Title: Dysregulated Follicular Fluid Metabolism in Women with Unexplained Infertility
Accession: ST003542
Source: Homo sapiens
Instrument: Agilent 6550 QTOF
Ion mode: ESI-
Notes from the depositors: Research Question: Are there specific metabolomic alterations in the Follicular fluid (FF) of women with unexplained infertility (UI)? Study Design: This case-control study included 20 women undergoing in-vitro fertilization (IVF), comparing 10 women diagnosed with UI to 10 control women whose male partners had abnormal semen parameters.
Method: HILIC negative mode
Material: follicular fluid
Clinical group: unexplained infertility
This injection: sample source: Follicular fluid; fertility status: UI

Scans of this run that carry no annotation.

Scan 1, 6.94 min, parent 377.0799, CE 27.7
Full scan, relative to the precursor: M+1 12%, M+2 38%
strong (>30%): 111.0042 113.0218 119.0309 157.1197 202.0430 243.0368 290.9750
medium (5-30%): 231.0031 236.0350 338.9800

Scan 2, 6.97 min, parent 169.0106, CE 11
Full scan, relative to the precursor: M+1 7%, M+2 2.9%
strong (>30%): 125.0219
medium (5-30%): 124.0071 126.0238 127.0215 134.8629 169.0092
weak (<5%): 111.0053 127.0029 132.8613 145.0361

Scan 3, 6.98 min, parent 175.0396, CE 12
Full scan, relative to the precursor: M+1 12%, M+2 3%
strong (>30%): 175.0404
medium (5-30%): 102.0022 102.9825 103.9085 132.9906 134.9686 136.9339 145.0231 159.0062
weak (<5%): 115.0179

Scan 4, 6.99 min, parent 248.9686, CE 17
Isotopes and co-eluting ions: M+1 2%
strong (>30%): 248.9683
weak (<5%): 117.0166 121.0243 135.9980 143.0473 161.9980 162.8362 164.0108 196.9550 219.0121

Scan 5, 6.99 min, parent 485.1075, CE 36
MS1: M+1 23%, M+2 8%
strong (>30%): 111.0060
medium (5-30%): 112.0092 136.9844 175.0395 229.0306 230.0345
weak (<5%): 119.0138 129.0154 222.9978 328.2164

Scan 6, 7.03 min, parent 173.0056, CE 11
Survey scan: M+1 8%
strong (>30%): 101.0050 102.0064 103.0189 112.0352 119.0138 129.0318 132.9965 136.8598 136.9335 143.0092

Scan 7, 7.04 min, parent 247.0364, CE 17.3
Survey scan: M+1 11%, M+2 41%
strong (>30%): 107.9994 108.0171 122.9368 136.0382 158.9962 179.0006 188.9849 205.0107
medium (5-30%): 207.0096 211.1267

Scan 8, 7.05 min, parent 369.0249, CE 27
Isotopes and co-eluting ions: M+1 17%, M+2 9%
strong (>30%): 111.0055
medium (5-30%): 132.9916 136.9861 138.9783 229.0276
weak (<5%): 118.0285 125.8703 195.0092 208.9084 329.0851

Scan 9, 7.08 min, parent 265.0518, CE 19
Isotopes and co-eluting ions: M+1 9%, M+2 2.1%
strong (>30%): 111.0058
medium (5-30%): 112.0096
weak (<5%): 111.9912 112.9847 113.0105 154.9968 173.0094 174.0117

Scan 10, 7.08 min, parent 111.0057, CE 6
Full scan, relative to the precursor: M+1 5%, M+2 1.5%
strong (>30%): 111.0054

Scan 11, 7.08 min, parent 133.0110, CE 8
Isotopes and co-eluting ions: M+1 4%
strong (>30%): 115.0011 133.0107
medium (5-30%): 100.9256 118.0260
weak (<5%): 115.0438

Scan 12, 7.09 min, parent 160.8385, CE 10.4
strong (>30%): 118.0278 160.8378
medium (5-30%): 117.9980 119.0137 119.0286 134.0193 145.9935 147.8927
weak (<5%): 134.9681

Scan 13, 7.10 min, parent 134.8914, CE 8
strong (>30%): 134.8907
medium (5-30%): 100.9216 107.0210 108.0255
weak (<5%): 101.9349

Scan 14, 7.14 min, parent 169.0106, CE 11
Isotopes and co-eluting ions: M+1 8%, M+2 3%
strong (>30%): 124.0146 125.0205 126.0245
medium (5-30%): 106.0029 107.0109 108.0102 134.8633 136.8574 136.9378 169.0109

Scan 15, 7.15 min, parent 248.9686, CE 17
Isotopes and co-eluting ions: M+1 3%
strong (>30%): 248.9674
medium (5-30%): 212.8561
weak (<5%): 111.1082 113.9633 119.0100 121.0248 141.1250 143.0135 145.0702 185.0558

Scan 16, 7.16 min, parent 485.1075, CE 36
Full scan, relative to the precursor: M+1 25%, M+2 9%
strong (>30%): 111.0060
medium (5-30%): 112.0093 136.9855 175.0395 229.0281
weak (<5%): 101.0133 117.0350 154.9969 176.0400 316.9778

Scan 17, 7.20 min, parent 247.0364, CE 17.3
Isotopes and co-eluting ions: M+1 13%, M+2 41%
strong (>30%): 122.9972 129.0160 153.0529 162.0150 170.9960 177.0123 177.0534 231.9722
medium (5-30%): 134.0434 226.8309

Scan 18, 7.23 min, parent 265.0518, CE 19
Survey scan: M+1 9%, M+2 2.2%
strong (>30%): 111.0060
medium (5-30%): 112.0085
weak (<5%): 113.0105 207.0799

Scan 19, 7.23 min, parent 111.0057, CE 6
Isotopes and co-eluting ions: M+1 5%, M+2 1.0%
strong (>30%): 111.0053

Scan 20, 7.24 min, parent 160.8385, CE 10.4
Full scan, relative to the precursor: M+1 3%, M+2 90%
strong (>30%): 118.0262
medium (5-30%): 108.9608 114.0525 119.0290 145.8882 160.8397

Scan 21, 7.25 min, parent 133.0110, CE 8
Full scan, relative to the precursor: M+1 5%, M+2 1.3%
strong (>30%): 115.0014 133.0110
medium (5-30%): 105.0198 107.0318 116.9181

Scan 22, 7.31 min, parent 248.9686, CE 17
strong (>30%): 248.9678
medium (5-30%): 154.9441
weak (<5%): 120.9667 136.9331 162.0144 162.0367 188.9833 235.9885

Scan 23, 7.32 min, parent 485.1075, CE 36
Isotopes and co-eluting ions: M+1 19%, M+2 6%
strong (>30%): 111.0058
medium (5-30%): 112.0096 136.9843 175.0383 229.0322
weak (<5%): 117.0351 119.0092 129.0162 137.9864 219.0422

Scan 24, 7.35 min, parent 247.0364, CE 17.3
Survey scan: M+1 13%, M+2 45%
strong (>30%): 121.0165 121.0510 154.9989 164.0286 164.9754 175.9997 193.9185 204.0248 215.9928 247.0375

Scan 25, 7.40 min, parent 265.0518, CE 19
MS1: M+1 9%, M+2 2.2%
strong (>30%): 111.0060
medium (5-30%): 112.0093
weak (<5%): 122.0491 129.0083 173.0047 207.0865

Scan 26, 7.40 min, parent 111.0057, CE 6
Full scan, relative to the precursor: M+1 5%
strong (>30%): 104.0130 111.0043

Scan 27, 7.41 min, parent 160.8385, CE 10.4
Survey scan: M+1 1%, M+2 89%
strong (>30%): 118.0276 160.8382
medium (5-30%): 119.0100 134.0196 144.0029 145.8880 148.0325
weak (<5%): 143.8811

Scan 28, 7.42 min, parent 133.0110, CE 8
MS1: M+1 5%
strong (>30%): 100.9226 114.9994 116.0023
medium (5-30%): 118.0246 133.0093
weak (<5%): 115.1521

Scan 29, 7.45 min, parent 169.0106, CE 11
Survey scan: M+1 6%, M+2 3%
strong (>30%): 125.0220
medium (5-30%): 107.0105 123.0049 124.0110 126.0239 127.0576 134.8614 169.0108
weak (<5%): 129.0160 136.8599

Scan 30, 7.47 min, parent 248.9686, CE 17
strong (>30%): 248.9680
weak (<5%): 135.0329 160.0353 161.8331 164.0525 166.0417 192.9584 202.9870 206.0419 231.0770

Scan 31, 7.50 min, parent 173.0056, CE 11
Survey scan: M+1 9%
strong (>30%): 101.0028 119.0141 132.9931
medium (5-30%): 102.0024 103.0529 126.9951 137.9348 145.0105 145.0275 155.9435

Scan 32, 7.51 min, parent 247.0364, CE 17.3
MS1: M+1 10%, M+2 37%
strong (>30%): 104.0348 107.0319 110.8678 118.0245 132.0378 161.0323 175.0359 190.0195 232.0318 245.0579

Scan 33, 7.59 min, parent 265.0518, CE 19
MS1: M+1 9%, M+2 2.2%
strong (>30%): 111.0061
medium (5-30%): 112.0098
weak (<5%): 113.0102 137.0024 149.0588 232.0628

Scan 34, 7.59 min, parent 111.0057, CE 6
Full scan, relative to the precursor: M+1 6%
strong (>30%): 111.0062
medium (5-30%): 111.3138

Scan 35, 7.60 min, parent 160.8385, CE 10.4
strong (>30%): 116.0134 118.0266 119.0291 160.8378
medium (5-30%): 134.0318 143.8890 145.8855

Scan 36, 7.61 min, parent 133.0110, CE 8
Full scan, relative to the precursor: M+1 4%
strong (>30%): 100.9220 114.9806 115.0003 133.0098

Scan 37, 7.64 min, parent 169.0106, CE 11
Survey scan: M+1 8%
strong (>30%): 125.0207
medium (5-30%): 123.0048 126.0233 126.8784 127.0593 134.0434 134.8630 136.8605
weak (<5%): 123.8714 124.0048

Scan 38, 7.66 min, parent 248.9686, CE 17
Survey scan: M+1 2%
strong (>30%): 248.9678
medium (5-30%): 193.0462 233.0030
weak (<5%): 121.0241 137.9823 142.9894 181.0075 206.9955 217.9775 222.9874

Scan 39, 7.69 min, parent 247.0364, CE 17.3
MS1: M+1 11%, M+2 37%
strong (>30%): 100.0426 101.0205 111.0243 162.9913 169.0840 175.0428 206.1040
medium (5-30%): 118.0364 177.0309 231.1404

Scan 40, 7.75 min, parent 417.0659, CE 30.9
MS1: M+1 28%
strong (>30%): 329.0868 330.0914
medium (5-30%): 107.0335 209.0382 209.0633 263.0540 300.0861
weak (<5%): 100.0391 227.0408 340.9676

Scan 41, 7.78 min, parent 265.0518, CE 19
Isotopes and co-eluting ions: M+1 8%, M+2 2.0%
strong (>30%): 111.0059
medium (5-30%): 112.0095
weak (<5%): 101.0200 113.0106 121.0243 129.0124 147.0051 203.0460

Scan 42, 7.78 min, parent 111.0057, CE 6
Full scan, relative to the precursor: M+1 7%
strong (>30%): 111.0041

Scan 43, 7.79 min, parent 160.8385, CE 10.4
strong (>30%): 118.0254 119.0100 160.8382
medium (5-30%): 108.0325 118.0012 145.8882

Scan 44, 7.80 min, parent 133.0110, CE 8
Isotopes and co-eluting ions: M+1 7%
strong (>30%): 105.0168 114.9843 114.9999 133.0110
medium (5-30%): 100.9220

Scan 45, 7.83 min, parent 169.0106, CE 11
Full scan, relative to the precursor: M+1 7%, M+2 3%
strong (>30%): 125.0208 126.0212
medium (5-30%): 107.0105 124.0109 132.8610 134.8619 169.0114
weak (<5%): 109.0222 133.0051 157.0492

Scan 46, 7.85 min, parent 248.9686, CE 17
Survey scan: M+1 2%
strong (>30%): 248.9687
medium (5-30%): 106.9527
weak (<5%): 108.0207 120.9652 133.0255 137.0222 143.0673 179.0427 187.0172 206.0751

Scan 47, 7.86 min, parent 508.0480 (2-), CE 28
strong (>30%): 840.1381 841.1423
medium (5-30%): 351.0507 407.0758 420.0704 420.5739 421.0760 811.1332 839.1241 842.1427

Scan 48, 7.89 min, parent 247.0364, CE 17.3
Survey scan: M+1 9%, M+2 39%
strong (>30%): 101.0235 112.0718 119.0237 137.0152 144.0034 175.0442 203.0114 203.1132 229.1124
medium (5-30%): 241.1352

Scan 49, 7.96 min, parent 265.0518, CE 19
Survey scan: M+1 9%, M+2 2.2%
strong (>30%): 111.0059
weak (<5%): 112.0093 130.9973 208.0894

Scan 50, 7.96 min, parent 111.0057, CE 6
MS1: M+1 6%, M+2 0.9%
strong (>30%): 110.2378
medium (5-30%): 111.0016

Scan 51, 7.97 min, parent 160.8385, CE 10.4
strong (>30%): 116.0097 118.0240 160.8383
medium (5-30%): 101.0208 115.8970 119.0290 120.0164
weak (<5%): 116.9187

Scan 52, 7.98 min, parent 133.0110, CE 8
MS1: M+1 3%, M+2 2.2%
strong (>30%): 114.9997 133.0118
medium (5-30%): 116.0019

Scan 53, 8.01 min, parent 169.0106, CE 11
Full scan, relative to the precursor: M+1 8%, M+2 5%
strong (>30%): 125.0209 134.8628
medium (5-30%): 124.0148 125.8611 126.0242 127.0579 132.8560 136.8496 169.0115
weak (<5%): 107.0102

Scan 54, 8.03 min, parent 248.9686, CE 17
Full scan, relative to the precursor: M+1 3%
strong (>30%): 248.9675
weak (<5%): 127.0651 129.0934 145.0613 162.0148 175.0351 183.0016 198.9246 205.0352 221.0160

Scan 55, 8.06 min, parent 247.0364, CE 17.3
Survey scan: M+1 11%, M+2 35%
strong (>30%): 102.9999 110.9983 154.9147 162.0192 164.0023 175.0353 184.8664 210.9662 232.0588 247.0355

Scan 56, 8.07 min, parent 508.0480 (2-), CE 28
strong (>30%): 840.1390 841.1389
medium (5-30%): 146.0215 355.0566 367.0603 405.5674 420.0692 420.5664 812.1442 842.1495

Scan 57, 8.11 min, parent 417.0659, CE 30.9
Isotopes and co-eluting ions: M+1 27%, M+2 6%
strong (>30%): 329.0864
medium (5-30%): 107.0344 209.0427 300.0816 301.0967 330.0873 331.0906
weak (<5%): 154.0186 162.8357 368.9779

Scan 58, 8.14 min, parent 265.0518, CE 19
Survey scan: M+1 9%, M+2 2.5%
strong (>30%): 111.0057
medium (5-30%): 112.0100
weak (<5%): 113.0100 129.0160 173.0055

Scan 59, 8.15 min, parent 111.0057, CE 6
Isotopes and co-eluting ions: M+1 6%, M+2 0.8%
strong (>30%): 111.0053

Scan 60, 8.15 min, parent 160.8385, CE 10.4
strong (>30%): 118.0285 160.8389
medium (5-30%): 119.0085 119.0251 119.9307
